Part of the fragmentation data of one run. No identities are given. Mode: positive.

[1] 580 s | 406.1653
[167.9924 | 12; 183.1158 | 31; 183.1772 | 4; 197.1303 | 10; 239.1796 | 100; 240.1826 | 10; 284.2938 | 30; 296.1295 | 5; 366.3742 | 25]

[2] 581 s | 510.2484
[202.0681 | 21; 211.1141 | 14; 214.0657 | 8; 346.1241 | 100; 347.1283 | 35; 348.1307 | 8; 357.2255 | 62; 358.2295 | 14; 492.2379 | 31; 493.2390 | 13]

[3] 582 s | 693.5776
[359.3057 | 31; 377.3170 | 100; 378.2993 | 71; 379.3014 | 18; 395.3271 | 67; 396.3299 | 29; 552.5001 | 16; 690.4747 | 16; 691.4402 | 42; 693.5795 | 40]

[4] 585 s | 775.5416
[291.2202 | 68; 313.2038 | 43; 389.2512 | 74; 447.2989 | 59; 448.2903 | 42; 505.3287 | 70; 563.3795 | 49; 714.4785 | 45; 772.5125 | 100; 773.4926 | 60]

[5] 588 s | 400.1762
[227.0750 | 8; 240.0523 | 5; 254.0637 | 100; 255.0697 | 53; 256.0798 | 7; 287.0659 | 6; 340.3578 | 8; 341.3587 | 4; 354.2819 | 4; 400.1759 | 72]

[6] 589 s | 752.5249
[440.1837 | 35; 563.4963 | 74; 564.5072 | 40; 589.5190 | 80; 590.5074 | 41; 602.4373 | 100; 611.4991 | 67; 612.4913 | 43; 749.4838 | 35; 750.5034 | 33]

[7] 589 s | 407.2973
[181.0661 | 8; 187.1089 | 19; 188.1197 | 15; 189.1245 | 11; 193.1032 | 8; 221.0991 | 100; 222.1062 | 11; 277.1602 | 22; 333.2266 | 19; 407.2982 | 26]

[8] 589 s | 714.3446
[250.1466 | 9; 256.0949 | 8; 295.2057 | 15; 356.1164 | 14; 368.2120 | 9; 399.2660 | 100; 400.2726 | 22; 575.4997 | 31; 576.5132 | 9; 714.3467 | 33]

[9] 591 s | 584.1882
[193.1411 | 6; 245.1157 | 15; 250.2192 | 6; 282.1879 | 9; 335.1253 | 32; 336.1263 | 15; 390.2062 | 6; 417.2030 | 100; 418.2067 | 32; 472.3148 | 6]

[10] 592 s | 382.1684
[199.9659 | 68; 200.9671 | 6; 201.9608 | 9; 298.3108 | 100; 299.3137 | 30; 380.3876 | 17]

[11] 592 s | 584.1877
[238.0735 | 7; 245.1099 | 28; 280.2668 | 11; 282.1860 | 14; 307.1372 | 11; 335.1270 | 28; 417.2009 | 100; 418.2023 | 13; 419.2017 | 11; 582.3987 | 8]

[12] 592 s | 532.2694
[197.0956 | 47; 239.1428 | 85; 251.0477 | 33; 316.0832 | 52; 363.1720 | 64; 420.1446 | 43; 476.2093 | 100; 477.2101 | 33; 478.2147 | 29; 532.2704 | 100]

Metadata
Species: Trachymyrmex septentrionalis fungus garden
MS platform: maXis
Study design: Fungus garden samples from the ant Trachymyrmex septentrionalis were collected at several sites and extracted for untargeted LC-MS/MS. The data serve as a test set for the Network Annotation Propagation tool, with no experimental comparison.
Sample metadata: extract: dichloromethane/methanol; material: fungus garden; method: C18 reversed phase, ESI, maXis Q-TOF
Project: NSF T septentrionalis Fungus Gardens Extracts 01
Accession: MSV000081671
